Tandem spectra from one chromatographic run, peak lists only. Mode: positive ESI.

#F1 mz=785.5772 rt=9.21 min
VS (over 50%): [785.5797]
S (15 to 50%): [184.0715 529.3707 783.5906]
M (4 to 15%): [108.0868 117.0884 133.0855 137.1392 155.1049 166.0858 181.0951 184.0410 205.1419 227.1321 332.2210 370.2286 389.2357 393.2591 529.1626 531.4467 570.0318 610.2247 611.5017 657.3699 690.4148 727.1490 734.5027 767.6145 777.5413 781.4073 781.5991 781.8636 782.0312 782.5049 782.5952 783.0330]

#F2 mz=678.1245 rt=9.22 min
VS (over 50%): [678.1233]
S (15 to 50%): [117.0884 133.0870 166.1293 195.1479 233.1805 391.2405 482.3071 661.4135 675.4618 675.5911 675.9611 676.5557]
M (4 to 15%): [99.0772 177.0860 237.1087 238.8189 257.8308 267.1736 273.1870 321.1898 322.7040 366.2187 377.2721 401.2479 630.5472 668.4788 671.8102 674.4524 675.5232 676.4551 676.6069]

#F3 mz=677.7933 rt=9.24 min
VS (over 50%): [677.7917]
S (15 to 50%): [675.4586]
M (4 to 15%): [87.0467 99.0800 117.0886 157.1198 166.1232 194.1225 197.1472 215.8262 254.1379 267.0993 273.1852 277.1884 280.2635 311.1413 316.2011 377.2533 390.3049 447.2928 455.2875 456.8282 463.2860 651.6260 652.5857 658.6293 674.4751 674.6259 674.9627 675.5254 675.6008 675.9437]

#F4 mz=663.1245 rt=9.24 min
VS (over 50%): [663.1173]
S (15 to 50%): [99.0766 117.0875 249.1819 264.2632 489.8348 659.5136]
M (4 to 15%): [81.0312 87.0427 101.0960 111.1195 125.0593 137.0933 158.1250 165.1046 175.1357 185.1204 186.1226 214.0948 222.8762 224.1770 253.1812 277.1399 411.1926 451.0278 456.8315 495.0393 525.2404 551.3231 596.8038 620.9363 622.4381 646.4307 659.4650 661.1479 661.4449]

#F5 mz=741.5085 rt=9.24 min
VS (over 50%): [741.5036]
M (4 to 15%): [116.0779 117.0897 145.1016 148.0948 157.1226 233.1758 239.1990 271.2371 283.2631 303.1790 305.8763 327.3065 330.8791 341.2924 376.2277 383.2646 391.2704 437.2740 485.2771 514.1149 679.4653 738.2064 738.5290 738.7813 738.9966 739.1793 739.5187 739.5588]

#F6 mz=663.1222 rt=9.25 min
VS (over 50%): [663.1157]
M (4 to 15%): [97.0673 158.1252 206.1372 247.8304 255.8948 257.1512 264.1837 270.7038 303.1767 325.2206 344.7161 383.1540 415.2727 447.2944 478.3261 495.2867 550.3493 551.3221 560.8835 622.4247 654.3351 659.4495 659.5062 660.1299 660.9521 661.3580 661.4331 661.5220]

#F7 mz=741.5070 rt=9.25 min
VS (over 50%): [741.5061]
M (4 to 15%): [79.0647 117.0890 123.0418 230.1498 247.8364 254.1861 264.1768 270.8454 291.2268 331.2259 339.2710 354.2047 359.2575 443.3104 444.9712 465.3840 480.3236 483.3583 485.2845 551.3238 563.3314 565.8668 625.2335 631.4642 662.9735 719.6371 735.3041 735.9336 737.8001 738.5041 738.7740 739.1755 739.5582]

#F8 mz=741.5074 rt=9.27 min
VS (over 50%): [741.5087]
S (15 to 50%): [719.6370 739.5379]
M (4 to 15%): [131.0972 175.1349 195.8043 213.0235 216.1454 234.8336 254.1845 255.2338 283.2811 299.1913 304.1751 363.1960 396.3634 398.9365 430.2906 437.3417 438.2670 453.2816 485.2827 493.3032 519.3495 553.9247 621.4124 720.6232 723.5082 737.4984 737.6480 738.6483 739.4299 739.4713 739.5878 739.7471]

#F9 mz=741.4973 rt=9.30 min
VS (over 50%): [741.4991]
S (15 to 50%): [117.0878 166.1029 283.2659 315.1921 417.2715 737.5505 738.5041 738.5804 739.4265 739.5016 739.5616]
M (4 to 15%): [83.0497 161.1363 215.1413 247.8240 253.1606 300.7278 335.2287 349.1990 375.2178 392.3624 435.2765 501.8419 577.4755 579.4777 639.4509 695.7240 708.3317 737.8260]

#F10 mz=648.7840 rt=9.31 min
VS (over 50%): [117.0901 137.1023 175.1321 215.1493 215.1786 233.1669 244.1629 273.1852 645.5015 645.9474]
S (15 to 50%): [101.0944 115.0646 166.1305 181.0844 228.1645 253.1927 282.2861 286.1916 300.9409 340.2281 364.2372 367.2903 407.1629 416.2992 481.0906 533.2879 549.3568 564.3840 570.9167 603.3987 630.6271 646.3392 646.4017]

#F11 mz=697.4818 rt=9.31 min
VS (over 50%): [697.4832]
S (15 to 50%): [694.9793]
M (4 to 15%): [81.0973 108.0833 115.0751 173.0956 207.0185 233.1784 285.1237 291.2141 306.2108 312.0450 319.2793 389.2744 396.0227 402.2543 413.2683 423.2646 471.2754 563.3950 636.4365 648.7898 649.9370 670.1429 670.7675 694.1103 694.4594 695.1647 695.2224 695.4737 695.7399 695.7724]

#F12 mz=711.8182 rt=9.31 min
VS (over 50%): [711.8190]
S (15 to 50%): [283.2657 619.4140 709.4502 709.5634]
M (4 to 15%): [80.9471 81.0323 152.1522 153.0424 166.1391 174.1239 181.0098 194.1227 195.1565 203.1050 224.1680 252.1579 277.1850 316.2327 317.1576 331.2276 349.2999 471.2574 505.8408 514.3470 525.3233 574.9351 576.9011 619.2919 652.1294 657.2795 685.9662 698.5133 708.5037]

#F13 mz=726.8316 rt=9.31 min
VS (over 50%): [726.8212]
M (4 to 15%): [87.0412 123.0424 137.1060 143.0793 157.1172 170.1063 173.1157 175.1208 181.1328 199.1507 215.1426 223.0905 227.1302 235.1869 264.2075 274.1749 328.9941 337.0999 381.7321 410.7544 436.2849 557.0008 584.8571 593.3811 613.3373 677.4338 697.4762 698.5078 710.5709 717.9370 720.2417 723.5661 724.8338 725.1680 725.2222]

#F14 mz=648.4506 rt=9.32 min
VS (over 50%): [108.0844 117.0882 175.1321 195.8006 215.1447 264.2711 645.5070]
S (15 to 50%): [75.0536 79.0644 99.0761 115.0738 123.1157 133.0728 157.1026 158.1053 184.1256 186.1253 205.1523 235.1268 253.8504 271.8367 305.8745 312.2116 317.8902 380.2295 433.2742 505.3314 561.3436 643.8884 646.4415 646.5257]

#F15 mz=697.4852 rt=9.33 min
VS (over 50%): [695.4860 697.4773]
S (15 to 50%): [233.1654 236.1605 293.1740 611.4225 694.4514 694.9930 695.2415 695.6327 695.7281]
M (4 to 15%): [199.1543 248.0925 265.1079 275.1734 303.0789 320.8790 340.1443 381.1521 414.2868 471.3593 561.2659 583.4039 612.6041 635.0201 667.4362]

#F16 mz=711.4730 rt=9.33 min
VS (over 50%): [711.4806]
S (15 to 50%): [709.2224 709.4764 709.5959]
M (4 to 15%): [89.0583 101.0592 108.0862 117.0912 119.0607 158.1267 166.1278 177.1035 186.1251 202.9946 214.1281 233.1764 279.1379 283.2632 289.1628 293.8669 304.2104 387.2331 389.2549 427.3037 429.2578 553.8638 559.5230 621.4298 682.4805 693.7867 708.5393 708.9754 709.5570]

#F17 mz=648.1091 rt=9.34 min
VS (over 50%): [648.1076]
M (4 to 15%): [87.0431 101.0967 108.0879 117.0882 137.1087 157.1193 171.1244 175.1322 215.1444 223.0949 249.1279 254.1881 264.2662 267.8450 281.2911 283.2655 302.2050 325.2201 332.2254 409.3591 445.2882 460.2968 461.0006 563.3657 565.8916 644.6811 645.4608 645.4868 645.5436 646.1284 646.1642 646.4370 646.4902 646.5204]

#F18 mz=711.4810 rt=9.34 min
VS (over 50%): [711.4792]
S (15 to 50%): [117.0894 137.1051 430.0060 709.4771 709.5892]
M (4 to 15%): [79.0652 115.0759 130.0978 166.1243 175.1302 191.1615 196.1383 215.1408 233.1714 234.1737 244.1606 264.9071 283.2516 292.8739 302.7005 323.1868 359.2094 371.2657 384.3126 405.3454 429.2800 535.3659 587.4114 665.9865 667.4500 675.4698 697.4751 708.4903 708.5831 709.2677]

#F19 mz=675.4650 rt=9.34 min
VS (over 50%): [675.4652]
S (15 to 50%): [421.3409]
M (4 to 15%): [99.0812 108.0829 122.9846 166.1278 180.0997 205.1981 211.9884 215.1382 237.1155 280.2575 283.2565 287.1517 298.2654 319.8741 324.9463 338.1643 363.1635 375.2302 377.2203 390.3021 391.2451 409.2623 461.2829 558.4978 603.4172 617.0977 629.9159 633.5162 656.4474 672.7770 672.9617 673.1193 673.3965 673.4918]

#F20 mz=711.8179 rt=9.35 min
VS (over 50%): [711.8135]
M (4 to 15%): [99.0797 137.1131 146.1150 175.1303 224.1667 233.1796 241.1638 247.8252 255.1932 282.2780 284.2078 289.1974 292.3027 305.8708 400.7609 466.2469 485.3115 507.3284 579.3832 603.4127 620.0377 632.8834 667.4286 675.4572 697.3185 708.4711 709.4486 709.5590 709.6072 710.1753]
W (up to 4%): [157.1205]

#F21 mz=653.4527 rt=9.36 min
VS (over 50%): [653.4528]
M (4 to 15%): [80.9486 95.0879 99.0751 137.1062 187.1200 211.1574 232.1244 247.8288 264.2715 267.8450 283.2220 324.2361 343.2068 351.2212 368.3811 403.7716 431.7781 433.2665 447.2862 468.1069 553.8915 562.3885 563.3721 578.4317 582.7823 596.3957 603.9371 608.4059 645.4612 648.8776 649.4480 650.4439 650.9682 651.4886 651.5273]

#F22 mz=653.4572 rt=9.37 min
VS (over 50%): [653.4521]
S (15 to 50%): [651.4393]
M (4 to 15%): [176.1391 243.1555 247.8318 253.0994 259.1482 265.2778 273.1856 273.2251 302.2006 310.3060 323.2603 331.1976 344.9016 345.1329 364.7477 365.2507 375.2313 380.2444 390.9096 402.2672 433.2779 445.1975 450.2990 496.3199 503.2975 518.3372 525.3319 597.3911 613.0928 639.7363 650.4851 650.9662 651.3483 651.5229]

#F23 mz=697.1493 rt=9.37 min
VS (over 50%): [108.0898 563.3761 694.9890 695.4374 695.4966 695.5512]
S (15 to 50%): [81.0307 117.0886 119.0823 157.1041 190.8976 278.1538 297.1927 298.2775 318.2146 333.2424 367.2506 411.2743 453.2911 516.2899 556.3828 569.3629 589.4354 613.4221 632.1086 653.4501 678.6308 693.4634 694.4789]

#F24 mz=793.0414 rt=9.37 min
VS (over 50%): [789.5290 789.8690 790.2029 793.0449]
S (15 to 50%): [184.0723 196.7994 233.1788 283.2679 287.8599 390.3115 450.3282 789.5912 790.0629 790.4011 790.5002 790.5780 790.8709 791.3794]
M (4 to 15%): [113.0737 124.0829 157.1156 209.0795 254.1360 288.2105 373.2836 381.1446 522.2843 576.0719 633.5053 648.8704 650.9413 791.1056]

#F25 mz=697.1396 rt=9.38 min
VS (over 50%): [697.1401]
S (15 to 50%): [694.9677 695.2334 695.4824]
M (4 to 15%): [87.0802 108.0833 117.0905 122.0665 143.0861 166.1234 195.1473 196.1361 215.1502 234.8230 262.1836 267.1748 273.1925 274.8568 277.1696 279.2026 291.2234 298.8737 303.1761 309.8871 447.3030 471.3154 523.8630 539.3788 679.6234 693.5605 694.4199 695.5497 695.5941]

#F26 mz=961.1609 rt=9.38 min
VS (over 50%): [961.1689]
S (15 to 50%): [853.5728 958.6935]
M (4 to 15%): [81.0338 95.0109 130.0947 255.1860 289.1373 313.1991 333.1693 368.7749 425.2252 441.9396 445.2884 457.2159 473.2887 507.2364 521.2294 563.3983 607.5139 620.8747 663.5378 795.5615 827.7875 880.1033 880.5217 881.3505 882.9479 900.8226 915.0580 951.3029 957.2972 958.1930 958.3257 958.8635 959.1956]

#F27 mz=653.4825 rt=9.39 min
VS (over 50%): [101.0942 243.8251 265.1646 281.1338 283.2669 372.1919 650.9825 651.4272]
S (15 to 50%): [81.0306 85.1034 155.1139 175.1309 200.1264 205.1221 209.1338 256.8181 264.2305 293.2001 320.8780 389.2744 398.3051 402.7489 429.3067 447.2967 461.2903 494.0651 505.3290 516.8143 584.8692 619.0869 621.4285 632.6336 649.1068 649.7873 650.4525 651.3315]

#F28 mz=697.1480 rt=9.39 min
VS (over 50%): [697.1395]
M (4 to 15%): [83.0629 101.0946 108.0850 117.0913 175.1305 204.1502 215.1497 225.1696 233.1759 244.1674 252.8660 272.1682 273.1874 327.9692 335.2085 347.2001 383.9279 438.7879 440.7892 447.2920 507.8529 521.2793 643.6390 692.9070 693.1976 695.2374 695.4823 695.5690]

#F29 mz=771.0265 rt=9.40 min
VS (over 50%): [771.0265]
S (15 to 50%): [262.2496 263.2551 592.5855 752.6084 753.6065]
M (4 to 15%): [99.0773 215.0519 283.1823 284.2668 301.8629 435.2797 475.2949 540.8785 572.5424 590.5513 591.5538 600.3444 685.3965 712.1411 712.4894 751.6772 767.5178 767.5812 767.6323 768.0352 768.1260 768.5444 769.0386]

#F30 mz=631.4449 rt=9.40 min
VS (over 50%): [631.4429]
S (15 to 50%): [81.0313 87.0430 108.0855 117.0909 175.1319 195.8046 196.1371 283.2563 563.3660 629.4742 629.5613]
M (4 to 15%): [115.0740 123.9473 157.1055 177.1248 195.0347 204.1572 239.1222 273.1832 284.2628 294.2289 323.0801 353.3249 407.3028 412.3429 533.3311 549.1398 589.2729 621.4195 628.5593 629.3677 629.7698]

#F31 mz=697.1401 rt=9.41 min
VS (over 50%): [697.1359]
S (15 to 50%): [695.4769]
M (4 to 15%): [87.0425 97.0623 99.0836 101.0981 108.0802 117.0933 121.0984 191.1245 233.0797 233.1696 244.1623 282.2774 283.2622 309.3223 527.2492 569.3666 574.3685 651.4268 678.6061 678.6498 679.4642 679.6523 690.8075 692.9729 693.4902 694.9857 695.2155 695.5271 695.5707]

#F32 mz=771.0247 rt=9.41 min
VS (over 50%): [262.2527 752.6049 771.0248]
S (15 to 50%): [572.5327 590.5578 591.5569 753.6042 754.6114 768.0450 768.2798]
M (4 to 15%): [101.0970 157.0862 175.1318 184.0828 195.1470 221.1376 233.2153 250.2376 250.2518 263.2522 280.2606 283.2664 307.2247 439.9728 494.0074 532.7618 560.5482 562.3442 562.5443 608.5623 711.4697 711.8148 712.4837 768.5221 768.5899 769.4838]

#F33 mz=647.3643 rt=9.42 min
VS (over 50%): [645.4900 647.3589]
S (15 to 50%): [135.0777 137.1083 148.0832 166.1237 183.0729 215.1731 247.0495 261.1346 291.1906 323.1465 324.1918 366.3032 395.7502 397.1153 435.3278 453.9890 503.2926 589.5099 602.4651 606.1535 618.8918 641.4113 644.4445 645.4332 645.6794]

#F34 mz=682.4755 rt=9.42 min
VS (over 50%): [99.0785 108.0847 115.0754 117.0863 137.1052 166.1260 215.1438 273.1836 427.2892 679.3373 679.4918 680.4887 680.6112]
S (15 to 50%): [87.0464 130.0967 157.1250 163.1157 186.1255 201.1236 293.2105 325.2058 329.2534 389.2471 447.4557 456.6808 467.3036 517.9185 642.0582 678.9391 679.4401 680.9523]

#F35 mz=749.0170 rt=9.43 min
VS (over 50%): [749.0120]
S (15 to 50%): [745.5073 745.8394 746.1738]
M (4 to 15%): [87.0432 117.0877 190.9009 209.1194 226.0949 263.1936 264.1707 270.9297 282.2762 283.2658 291.2151 351.2447 357.9177 407.3089 459.2289 459.6799 603.3984 664.9302 669.3022 692.7957 696.8015 697.1265 703.1921 703.8271 737.8242 744.9657 745.2655 746.0043 746.4922 746.5300 747.0416 747.5026]

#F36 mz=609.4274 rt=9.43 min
VS (over 50%): [609.4257]
S (15 to 50%): [607.3935 607.5248]
M (4 to 15%): [125.0801 172.1180 185.1896 193.0161 199.0018 205.1188 217.1086 259.1155 265.1064 277.2134 299.2650 308.2853 325.1575 328.1660 341.3291 347.1767 423.3777 437.3637 439.2332 441.2096 443.0070 443.2209 487.2922 488.3732 507.2817 561.4608 564.8855 581.4193 591.5057 606.5992 607.4617 607.5966 607.9016]

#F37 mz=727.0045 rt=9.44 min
VS (over 50%): [727.0026]
S (15 to 50%): [283.2679 725.5014]
M (4 to 15%): [87.0432 117.0896 157.1197 175.1287 188.1292 233.1705 235.1568 265.1641 284.2589 353.1634 417.2419 447.3201 453.8032 544.8735 555.3514 612.4088 627.8669 685.4387 685.4846 724.0179 724.2616 724.4985 724.5217 724.5738 724.8295 724.9943 725.0303 725.4131]

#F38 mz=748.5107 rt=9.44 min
VS (over 50%): [748.5115]
S (15 to 50%): [283.2619 745.4966 745.8423 746.0405 746.1711 746.5085]
M (4 to 15%): [89.0593 157.1186 165.0908 183.0677 195.1496 196.1445 244.1626 267.1430 277.1774 280.1812 285.2791 361.9111 374.4568 400.7607 410.2484 412.2654 448.2804 500.9210 511.8267 564.7145 582.9658 696.8075 745.6021 746.1198]

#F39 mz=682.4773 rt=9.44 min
VS (over 50%): [99.0803 108.0859 233.1749 282.2809 299.1089 327.8936 387.2322 398.7004 505.3347 603.4130 679.4420 679.5414 680.5459]
S (15 to 50%): [81.0315 117.0915 199.0092 229.1472 260.1586 283.2535 389.2473 413.3293 447.2824 541.3745 555.2794 563.3762 635.4689 640.4243 645.4581 653.4509 667.9347]

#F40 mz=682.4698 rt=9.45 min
VS (over 50%): [682.4686]
M (4 to 15%): [85.1022 87.0388 99.0772 101.0914 108.0863 121.0998 158.1324 206.1395 215.1499 224.1739 233.1761 263.1702 325.2202 337.9092 431.2816 480.3200 535.3521 621.4339 645.4401 646.4329 651.4360 663.4805 679.3967 679.4601 680.4532 680.5408]
W (up to 4%): [207.1420 252.8416 359.1974 563.8939 620.0344]
